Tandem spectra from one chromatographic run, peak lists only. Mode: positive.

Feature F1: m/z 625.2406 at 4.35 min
intense (> 33 %): [622.0143]
moderate (8–33 %): [623.0177 / 539.9933]
faint (≤ 8 %): [488.1593 / 477.9782 / 558.0034 / 201.0495 / 475.9834 / 121.0610]

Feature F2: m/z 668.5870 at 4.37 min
intense (> 33 %): [129.0993 / 136.0722 / 245.1212 / 344.1888 / 218.1447 / 217.1273 / 120.0779 / 491.2520]
moderate (8–33 %): [247.1359 / 411.2415 / 219.1445 / 478.2939 / 86.0945 / 411.7431 / 84.0788 / 331.2264 / 226.1128 / 463.2611 / 604.3342 / 589.2001 / 237.1262 / 173.0519]

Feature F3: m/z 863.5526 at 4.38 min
intense (> 33 %): [116.0679 / 187.1395 / 136.0715]
moderate (8–33 %): [86.0941 / 217.1268 / 120.0775 / 70.0640 / 143.1140 / 858.3568 / 858.5483 / 129.0984 / 245.1240 / 263.1331 / 131.0783 / 860.5499 / 159.0721 / 157.0939 / 860.3469 / 858.7542 / 858.1496]
faint (≤ 8 %): [215.1323 / 858.9501]

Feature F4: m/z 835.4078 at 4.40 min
intense (> 33 %): [245.1229 / 509.2635 / 217.1286 / 344.1895 / 265.1486]
moderate (8–33 %): [120.0774 / 201.1177 / 510.2690 / 173.1254 / 345.1923 / 246.1270 / 247.1360 / 86.0951 / 630.3041 / 316.1942 / 629.8063 / 183.1075 / 282.1730 / 219.1423 / 573.2668 / 752.8642 / 703.3377]

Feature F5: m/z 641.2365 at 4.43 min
intense (> 33 %): [325.0997 / 462.1786 / 351.0767]
moderate (8–33 %): [177.0500 / 307.0898 / 326.1033 / 463.1857 / 380.1050 / 136.0721 / 488.1585 / 129.0986 / 121.0613 / 486.1430 / 84.0789 / 169.1300 / 352.0811 / 293.0735 / 265.0796 / 201.0504]
faint (≤ 8 %): [312.1140 / 237.1172 / 623.2261]

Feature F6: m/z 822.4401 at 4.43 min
intense (> 33 %): [229.1133 / 276.1283 / 822.4357 / 120.0776 / 357.1684 / 375.1786 / 455.2454 / 584.3292 / 522.2441 / 247.1234 / 504.7804 / 185.1599 / 405.1695 / 129.0989 / 258.1033 / 763.3982]
moderate (8–33 %): [763.8976 / 389.2105 / 505.2802 / 794.4598 / 326.1644 / 585.3282]

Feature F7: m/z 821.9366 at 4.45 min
intense (> 33 %): [821.9357 / 229.1123 / 120.0773 / 276.1275 / 357.1683 / 375.1786 / 584.3273 / 455.2448 / 504.7777 / 522.2435 / 258.1024 / 405.1678 / 185.1600 / 763.3977]
moderate (8–33 %): [129.0988 / 763.8995 / 247.1225 / 326.1635 / 213.1544 / 118.0825 / 165.0976 / 635.3276]

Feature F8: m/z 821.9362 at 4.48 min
intense (> 33 %): [229.1125 / 821.9361 / 120.0774 / 276.1273 / 357.1684 / 455.2451 / 584.3261 / 375.1789 / 258.1020 / 522.2439 / 504.7781 / 405.1675 / 185.1601 / 326.1637 / 129.0987 / 763.3979]
moderate (8–33 %): [455.7470 / 247.1228 / 763.8989 / 118.0830 / 165.0980 / 213.1544]

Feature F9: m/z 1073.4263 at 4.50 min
intense (> 33 %): [116.0675 / 1073.4248]
moderate (8–33 %): [187.1395 / 217.1290 / 86.0939 / 136.0716 / 263.1325 / 120.0768 / 360.1848 / 245.1213 / 70.0639 / 143.1141 / 215.1351 / 185.0867 / 1068.9227 / 131.0770 / 1069.1724 / 157.0923]
faint (≤ 8 %): [1068.6764 / 1045.1606 / 169.1289 / 117.0698]

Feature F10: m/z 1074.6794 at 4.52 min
intense (> 33 %): [116.0675 / 1073.1779 / 187.1395]
moderate (8–33 %): [136.0716 / 1072.9235 / 217.1282 / 86.0943 / 245.1223 / 360.1848 / 263.1336 / 120.0779 / 70.0644 / 143.1138 / 1069.1748 / 185.0862 / 1074.6647]
faint (≤ 8 %): [113.0688 / 215.1328 / 129.0980 / 131.0777 / 1068.9230 / 1068.6772]

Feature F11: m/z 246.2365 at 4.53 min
intense (> 33 %): [246.2380]
moderate (8–33 %): [228.2261 / 106.0825]
faint (≤ 8 %): [184.2023 / 88.0756]

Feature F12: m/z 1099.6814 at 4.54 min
intense (> 33 %): [116.0676 / 187.1395]
moderate (8–33 %): [1099.6824 / 136.0721 / 1095.4343 / 1095.1816 / 1086.1780 / 1095.6841 / 217.1275 / 1094.9369 / 245.1221 / 1085.9238 / 1095.9337 / 1086.6780 / 86.0937 / 360.1837 / 1096.1809 / 1086.4265 / 263.1315 / 120.0781 / 143.1139 / 1090.9297]

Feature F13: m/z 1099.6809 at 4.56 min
intense (> 33 %): [116.0674]
moderate (8–33 %): [217.1286 / 136.0722 / 1095.4325 / 86.0946 / 1095.1763 / 1094.9291 / 1099.6836 / 187.1399 / 263.1327 / 245.1231 / 1095.6884 / 120.0782 / 143.1162 / 163.0696 / 70.0628 / 1085.9254 / 360.1843 / 1086.6697 / 215.1348 / 1090.6761 / 185.0876]

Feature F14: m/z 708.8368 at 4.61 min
intense (> 33 %): [229.1126 / 120.0777 / 244.0860 / 326.1635 / 276.1275 / 358.1292 / 357.1695 / 425.2290 / 375.1792 / 216.0923 / 183.1078 / 683.2852]
moderate (8–33 %): [440.2039 / 258.1029 / 247.1223 / 230.1116 / 397.2343 / 165.0977 / 241.0757 / 522.2478 / 405.1707 / 118.0832]

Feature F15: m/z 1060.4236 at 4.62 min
intense (> 33 %): [116.0675 / 1058.9194]
moderate (8–33 %): [187.1398 / 1058.6737 / 136.0715 / 86.0943 / 120.0767 / 217.1277 / 245.1225 / 263.1348 / 70.0638 / 360.1828 / 117.0693 / 1060.4241 / 215.1333 / 143.1135]
faint (≤ 8 %): [157.0927 / 1054.9164 / 1030.1602 / 185.0877 / 1054.6660 / 1030.6597]

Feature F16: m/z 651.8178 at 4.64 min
intense (> 33 %): [326.1629 / 120.0780 / 229.1124 / 244.0880 / 425.2307]
moderate (8–33 %): [276.1289 / 397.2346 / 183.1075 / 357.1681 / 569.2430 / 327.1676 / 226.0758 / 328.1755 / 551.2296 / 258.1032 / 118.0828 / 102.0532 / 183.1453 / 199.0661 / 247.1272 / 86.0953 / 84.0426]

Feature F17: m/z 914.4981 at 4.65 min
intense (> 33 %): [547.3032 / 276.1287 / 547.8059 / 596.8355 / 914.4958 / 375.1808 / 357.1704 / 298.2055 / 229.1117 / 522.2463 / 597.3384 / 405.1673 / 120.0775]
moderate (8–33 %): [768.4453 / 653.3754 / 185.1244 / 258.1015 / 597.8417 / 769.4474 / 389.2084 / 548.3108 / 247.1220]

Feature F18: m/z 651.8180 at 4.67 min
intense (> 33 %): [326.1637 / 229.1128 / 120.0782 / 244.0865]
moderate (8–33 %): [425.2289 / 183.1075 / 276.1266 / 327.1655 / 357.1679 / 397.2359 / 258.1013 / 165.0979 / 226.0766 / 230.1138 / 569.2435 / 551.2356 / 183.1441 / 118.0835 / 538.3110 / 199.0662 / 101.0677 / 341.1369]

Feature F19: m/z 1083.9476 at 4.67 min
intense (> 33 %): [116.0673 / 229.1492]
moderate (8–33 %): [136.0716 / 86.0938 / 1083.9523 / 187.1389 / 143.1142 / 120.0770 / 117.0699]
faint (≤ 8 %): [1055.1790 / 159.0728 / 237.1192 / 1050.6802 / 1055.4349 / 230.1525 / 1054.9347 / 1079.4437 / 199.1377 / 113.0683 / 131.0778 / 171.1071 / 272.1508]

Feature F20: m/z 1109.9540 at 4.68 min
intense (> 33 %): [116.0675 / 229.1491]
moderate (8–33 %): [86.0945 / 136.0718 / 1105.7030 / 187.1400 / 1105.4521 / 1109.9596 / 1105.9557 / 1105.2068 / 143.1140 / 1106.2032 / 120.0773 / 237.1180]
faint (≤ 8 %): [1106.4550 / 70.0649 / 1101.2012 / 1096.6981 / 1096.4453 / 117.0704 / 1100.9415 / 1096.2024]

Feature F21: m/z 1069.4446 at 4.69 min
intense (> 33 %): [116.0673 / 1069.4447 / 229.1491]
moderate (8–33 %): [86.0946 / 136.0725 / 187.1394 / 143.1141 / 120.0770 / 1040.6766 / 1041.1760]
faint (≤ 8 %): [1040.9207 / 237.1162 / 1041.4305 / 272.1542 / 215.1338 / 70.0639 / 117.0697 / 230.1512 / 1065.1913 / 1040.4258 / 171.1086 / 1036.1777]

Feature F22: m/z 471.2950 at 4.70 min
intense (> 33 %): [102.0888 / 471.2963]
moderate (8–33 %): [123.1126]
faint (≤ 8 %): [84.0776 / 222.1039]

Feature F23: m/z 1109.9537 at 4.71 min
intense (> 33 %): [116.0673]
moderate (8–33 %): [229.1505 / 86.0948 / 136.0711 / 120.0781 / 1105.4464 / 1105.6993 / 1105.9515 / 187.1398]
faint (≤ 8 %): [1109.9568 / 237.1205 / 230.1504 / 1105.1899 / 143.1152 / 70.0645 / 1104.9478 / 129.0975 / 1027.6547 / 1106.1967 / 1088.9441 / 1096.6824 / 215.1270]

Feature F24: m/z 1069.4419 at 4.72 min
intense (> 33 %): [116.0674 / 1069.4430 / 229.1490]
moderate (8–33 %): [86.0945 / 136.0720 / 187.1393 / 143.1138 / 120.0774 / 1040.6737 / 1040.9268 / 1041.1796 / 1040.4258]
faint (≤ 8 %): [237.1181 / 1041.4286 / 1064.9382 / 117.0704 / 215.1340 / 70.0638 / 1065.1869 / 1065.4376 / 272.1538 / 1033.6779]

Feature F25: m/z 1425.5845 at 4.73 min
intense (> 33 %): [1425.5847 / 229.1483 / 116.0673]
moderate (8–33 %): [1387.2289 / 1386.8925 / 1387.8977 / 1387.5583 / 86.0941 / 187.1401 / 1388.2380 / 1386.5641]
faint (≤ 8 %): [136.0722 / 215.1351 / 1419.9138 / 1419.5742 / 1349.2054 / 1419.2449 / 1388.5765 / 1420.2461 / 272.1533 / 1350.2113 / 1349.5299]

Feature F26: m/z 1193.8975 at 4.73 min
intense (> 33 %): [542.2452 / 228.1282 / 1193.8976 / 655.3267 / 357.1688 / 471.2096 / 756.3719 / 315.1234]
moderate (8–33 %): [543.2473 / 687.4307 / 914.5464 / 443.1797 / 656.3272 / 638.3045 / 117.0989 / 258.1024 / 738.3649 / 525.2173 / 556.2596 / 373.2738 / 514.2487 / 372.1414]

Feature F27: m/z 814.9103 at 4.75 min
intense (> 33 %): [229.1129 / 120.0777 / 276.1289 / 375.1792 / 326.1645 / 357.1686 / 570.2778 / 247.1224 / 258.1018 / 405.1668 / 185.1595 / 522.2436 / 358.1277]
moderate (8–33 %): [425.2287 / 456.2362 / 118.0835 / 358.1535 / 244.0877 / 327.1946 / 183.1094 / 241.0764 / 389.2112]

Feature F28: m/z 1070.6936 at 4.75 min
intense (> 33 %): [116.0676 / 1069.1919]
moderate (8–33 %): [229.1498 / 86.0945 / 1068.9409 / 136.0720 / 187.1398 / 143.1144 / 120.0786 / 1040.6804]
faint (≤ 8 %): [1040.4272 / 237.1186 / 1070.6971 / 1040.9276 / 117.0706 / 215.1333 / 1041.1797 / 1064.9392 / 70.0642 / 272.1521 / 230.1523 / 1036.6763]

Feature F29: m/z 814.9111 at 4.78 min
intense (> 33 %): [229.1128 / 120.0776 / 276.1280 / 357.1693 / 570.2758 / 375.1796 / 326.1638 / 258.1027 / 358.1303 / 405.1683 / 425.2308]
moderate (8–33 %): [244.0873 / 247.1229 / 522.2443 / 185.1604 / 213.1547 / 183.1082 / 538.3120 / 456.2357 / 165.0980 / 327.1946 / 118.0831]

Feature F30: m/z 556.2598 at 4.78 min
intense (> 33 %): [185.1600 / 410.6528 / 361.1171 / 86.0947 / 120.0782 / 467.1918 / 325.1259]
moderate (8–33 %): [244.0867 / 431.2005 / 213.1553 / 363.1257 / 411.1530 / 374.6621 / 216.0918 / 358.1304 / 467.6898 / 72.0797 / 549.2465 / 183.1096 / 229.1140 / 118.0829 / 357.1682]

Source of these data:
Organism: Solanum tuberosum
Acquired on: maXis
Preparation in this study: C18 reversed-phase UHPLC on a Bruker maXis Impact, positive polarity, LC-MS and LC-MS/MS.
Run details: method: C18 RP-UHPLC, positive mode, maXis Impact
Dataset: Food potato 2018
